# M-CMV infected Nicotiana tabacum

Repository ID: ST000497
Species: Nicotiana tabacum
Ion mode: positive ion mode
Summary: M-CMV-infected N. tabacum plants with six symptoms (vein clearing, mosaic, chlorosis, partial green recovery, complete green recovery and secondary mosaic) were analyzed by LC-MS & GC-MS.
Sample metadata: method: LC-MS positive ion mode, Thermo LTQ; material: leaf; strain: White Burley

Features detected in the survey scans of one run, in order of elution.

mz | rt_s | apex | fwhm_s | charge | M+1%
878.0 | 317 | 2.0e4 | 6 | - | -
383.3 | 317 | 2.2e4 | 5 | - | -
739.6 | 317 | 1.7e4 | 2 | - | -
719.0 | 317 | 1.6e4 | 2 | - | -
497.4 | 317 | 1.6e4 | 5 | - | -
707.9 | 318 | 5.9e4 | 3 | - | -
339.5 | 318 | 4.3e4 | 5 | - | -
907.2 | 318 | 3.7e4 | 2 | 1 | 69
384.2 | 318 | 3.5e4 | 5 | - | -
904.3 | 318 | 3.1e4 | 4 | - | -
642.0 | 318 | 2.8e4 | 2 | - | -
643.1 | 318 | 2.7e4 | 5 | - | -
529.6 | 318 | 1.7e4 | 2 | - | -
975.7 | 318 | 1.6e4 | 2 | - | -
930.8 | 318 | 1.6e4 | 10 | - | -
917.5 | 318 | 1.6e4 | 3 | - | -
858.6 | 318 | 1.6e4 | 8 | - | -
738.2 | 318 | 1.6e4 | 4 | - | -
527.8 | 318 | 5.7e4 | 2 | 1 | 36
881.1 | 318 | 4.7e4 | 15 | - | -
216.1 | 318 | 2.7e4 | 2 | - | -
854.2 | 318 | 2.2e4 | 5 | 1 | 54
193.0 | 318 | 1.8e4 | 7 | - | -
996.7 | 318 | 1.5e4 | 2 | - | -
919.6 | 318 | 1.4e4 | 4 | - | -
743.5 | 319 | 5.0e4 | 2 | 1 | 32
328.3 | 319 | 4.8e4 | 2 | - | -
832.6 | 319 | 4.6e4 | 2 | - | -
869.1 | 319 | 1.8e4 | 3 | - | -
976.8 | 319 | 1.7e4 | 2 | - | -
788.4 | 319 | 1.6e4 | 3 | - | -
631.1 | 319 | 1.4e4 | 5 | - | -
312.1 | 319 | 7.0e4 | 2 | - | -
605.0 | 319 | 6.5e4 | 2 | 1 | 28
321.5 | 319 | 3.5e4 | 2 | - | -
599.5 | 319 | 2.5e4 | 5 | 1 | 57
440.6 | 319 | 2.2e4 | 3 | - | -
602.2 | 319 | 1.9e4 | 4 | - | -
598.8 | 319 | 1.9e4 | 5 | - | -
639.1 | 319 | 1.7e4 | 2 | - | -
617.0 | 319 | 1.5e4 | 2 | - | -
594.3 | 319 | 3.5e4 | 2 | - | -
593.3 | 319 | 3.0e4 | 2 | - | -
292.4 | 319 | 2.9e4 | 3 | - | -
351.8 | 319 | 2.9e4 | 3 | - | -
379.4 | 319 | 2.3e4 | 2 | - | -
576.7 | 319 | 2.0e4 | 5 | - | -
913.7 | 319 | 1.8e4 | 7 | - | -
632.6 | 319 | 1.7e4 | 3 | - | -
596.0 | 319 | 1.6e4 | 2 | - | -
997.8 | 319 | 1.5e4 | 5 | - | -
310.2 | 320 | 3.8e4 | 3 | - | -
503.5 | 320 | 3.4e4 | 3 | - | -
286.4 | 320 | 3.3e4 | 8 | - | -
687.4 | 320 | 2.6e4 | 2 | 1 | 53
587.7 | 320 | 2.0e4 | 4 | 1 | 56
949.9 | 320 | 1.4e4 | 4 | - | -
293.4 | 320 | 4.6e4 | 4 | - | -
931.7 | 320 | 1.7e4 | 7 | - | -
523.9 | 320 | 1.6e4 | 4 | - | -
799.0 | 320 | 1.5e4 | 6 | - | -
999.5 | 320 | 1.4e4 | 5 | - | -
833.6 | 321 | 3.2e4 | 2 | - | -
854.6 | 321 | 3.0e4 | 4 | - | -
877.4 | 321 | 1.9e4 | 2 | - | -
598.4 | 321 | 1.7e4 | 2 | - | -
852.9 | 321 | 1.7e4 | 4 | - | -
623.8 | 321 | 1.6e4 | 3 | - | -
565.6 | 321 | 1.6e4 | 3 | - | -
926.0 | 321 | 1.6e4 | 3 | - | -
930.1 | 321 | 1.5e4 | 5 | - | -
184.2 | 321 | 1.5e4 | 6 | - | -
793.9 | 321 | 1.4e4 | 4 | - | -
902.4 | 321 | 2.3e4 | 2 | - | -
415.6 | 321 | 1.5e4 | 4 | - | -
975.3 | 321 | 1.4e4 | 6 | - | -
332.2 | 322 | 2.3e4 | 2 | - | -
641.9 | 322 | 2.0e4 | 2 | - | -
276.3 | 322 | 1.8e4 | 4 | - | -
732.7 | 322 | 1.7e4 | 4 | - | -
536.2 | 322 | 1.6e4 | 4 | - | -
766.9 | 322 | 1.5e4 | 3 | - | -
725.6 | 322 | 1.5e4 | 8 | - | -
889.6 | 322 | 1.4e4 | 3 | - | -
414.6 | 322 | 1.3e4 | 4 | - | -
200.3 | 322 | 4.9e4 | 2 | - | -
909.7 | 322 | 3.8e4 | 5 | - | -
954.7 | 322 | 1.5e4 | 4 | - | -
804.4 | 322 | 1.3e4 | 3 | - | -
353.1 | 323 | 2.7e4 | 2 | - | -
319.4 | 323 | 2.2e4 | 4 | - | -
923.9 | 323 | 1.7e4 | 9 | - | -
784.4 | 323 | 1.7e4 | 8 | - | -
766.4 | 323 | 1.6e4 | 7 | - | -
270.4 | 323 | 1.5e4 | 2 | - | -
848.6 | 323 | 1.5e4 | 4 | - | -
881.5 | 323 | 3.0e4 | 5 | - | -
313.4 | 323 | 2.8e4 | 4 | - | -
639.6 | 323 | 2.1e4 | 11 | - | -
351.5 | 323 | 1.9e4 | 5 | - | -
948.7 | 323 | 1.4e4 | 10 | - | -
386.1 | 323 | 7.6e4 | 2 | - | -
959.7 | 323 | 3.6e4 | 3 | - | -
308.3 | 323 | 3.5e4 | 2 | - | -
264.2 | 323 | 3.5e4 | 2 | - | -
369.3 | 323 | 3.0e4 | 2 | - | -
901.7 | 323 | 2.1e4 | 8 | - | -
396.5 | 323 | 1.7e4 | 7 | - | -
715.6 | 323 | 1.5e4 | 2 | - | -
899.2 | 323 | 1.4e4 | 4 | - | -
388.3 | 323 | 1.4e4 | 4 | - | -
370.5 | 323 | 1.4e4 | 10 | - | -
767.3 | 324 | 7.5e4 | 2 | 1 | 49
390.3 | 324 | 3.4e4 | 2 | - | -
835.8 | 324 | 3.2e4 | 4 | - | -
834.8 | 324 | 2.7e4 | 10 | - | -
852.5 | 324 | 1.6e4 | 4 | - | -
925.1 | 324 | 1.5e4 | 6 | - | -
491.5 | 324 | 1.4e4 | 2 | - | -
849.0 | 324 | 1.4e4 | 4 | - | -
757.5 | 324 | 1.4e4 | 3 | - | -
317.4 | 324 | 4.7e4 | 3 | - | -
693.6 | 324 | 3.6e4 | 3 | - | -
511.5 | 324 | 2.9e4 | 2 | 1 | 39
383.5 | 324 | 2.8e4 | 3 | 1 | 35
623.4 | 324 | 2.4e4 | 2 | - | -
506.2 | 324 | 2.1e4 | 5 | - | -
850.1 | 324 | 1.5e4 | 6 | - | -
958.0 | 324 | 1.4e4 | 2 | - | -
717.7 | 325 | 6.2e4 | 3 | - | -
561.6 | 325 | 4.7e4 | 2 | 1 | 25
334.1 | 325 | 4.6e4 | 2 | - | -
231.3 | 325 | 4.3e4 | 2 | - | -
299.5 | 325 | 3.7e4 | 3 | - | -
541.6 | 325 | 3.7e4 | 2 | - | -
854.0 | 325 | 3.1e4 | 3 | - | -
245.4 | 325 | 2.9e4 | 1 | - | -
403.1 | 325 | 2.9e4 | 3 | - | -
857.7 | 325 | 2.3e4 | 5 | - | -
644.5 | 325 | 2.2e4 | 2 | - | -
133.1 | 325 | 2.2e4 | 2 | - | -
419.2 | 325 | 2.1e4 | 5 | - | -
677.4 | 325 | 2.0e4 | 3 | - | -
402.2 | 325 | 1.8e4 | 3 | - | -
591.5 | 325 | 1.7e4 | 5 | - | -
339.3 | 325 | 7.4e4 | 2 | - | -
880.5 | 325 | 6.0e4 | 7 | - | -
316.3 | 325 | 5.3e4 | 3 | - | -
338.0 | 325 | 4.0e4 | 3 | - | -
905.2 | 325 | 3.9e4 | 3 | - | -
588.3 | 325 | 3.8e4 | 2 | - | -
586.8 | 325 | 3.4e4 | 3 | - | -
233.3 | 325 | 2.9e4 | 4 | - | -
575.2 | 325 | 2.0e4 | 2 | - | -
608.2 | 325 | 1.7e4 | 4 | - | -
179.5 | 325 | 1.6e4 | 5 | - | -
189.2 | 325 | 1.4e4 | 8 | - | -
899.9 | 325 | 1.4e4 | 5 | - | -
628.6 | 325 | 6.7e4 | 2 | - | -
479.4 | 325 | 5.2e4 | 1 | 1 | 39
215.2 | 325 | 3.7e4 | 2 | - | -
631.7 | 325 | 3.4e4 | 3 | - | -
600.6 | 325 | 3.0e4 | 2 | - | -
464.8 | 325 | 2.8e4 | 2 | - | -
602.9 | 325 | 2.6e4 | 1 | - | -
599.4 | 325 | 1.9e4 | 3 | - | -
846.8 | 325 | 1.6e4 | 3 | - | -
615.9 | 325 | 1.5e4 | 2 | - | -
518.5 | 326 | 7.3e4 | 1 | 1 | 22
297.2 | 326 | 3.0e4 | 5 | - | -
481.0 | 326 | 2.4e4 | 1 | - | -
540.6 | 326 | 2.4e4 | 5 | - | -
298.3 | 326 | 1.6e4 | 10 | - | -
816.3 | 326 | 1.3e4 | 1 | - | -
300.3 | 326 | 5.6e4 | 5 | - | -
409.3 | 326 | 3.0e4 | 5 | 1 | 39
664.5 | 326 | 2.9e4 | 3 | - | -
620.5 | 326 | 2.9e4 | 3 | 1 | 47
940.9 | 326 | 2.4e4 | 5 | - | -
413.5 | 326 | 2.2e4 | 9 | - | -
843.8 | 326 | 2.1e4 | 3 | - | -
835.7 | 326 | 1.9e4 | 2 | - | -
405.5 | 326 | 1.5e4 | 4 | - | -
819.8 | 327 | 3.6e4 | 3 | - | -
444.3 | 327 | 1.4e4 | 9 | - | -
860.6 | 327 | 7.6e4 | 4 | 1 | 67
908.7 | 327 | 5.4e4 | 4 | - | -
882.8 | 327 | 4.9e4 | 2 | 1 | 47
395.5 | 327 | 3.7e4 | 5 | - | -
214.3 | 327 | 2.3e4 | 2 | - | -
643.6 | 327 | 1.8e4 | 6 | - | -
617.3 | 327 | 1.7e4 | 4 | - | -
925.6 | 327 | 1.4e4 | 7 | 1 | 87
441.6 | 327 | 1.4e4 | 3 | - | -
944.8 | 327 | 1.4e4 | 9 | - | -
258.3 | 328 | 2.8e4 | 2 | - | -
902.0 | 328 | 2.5e4 | 6 | - | -
731.6 | 328 | 2.4e4 | 5 | - | -
797.7 | 328 | 2.2e4 | 8 | 1 | 72
348.2 | 328 | 2.2e4 | 2 | - | -
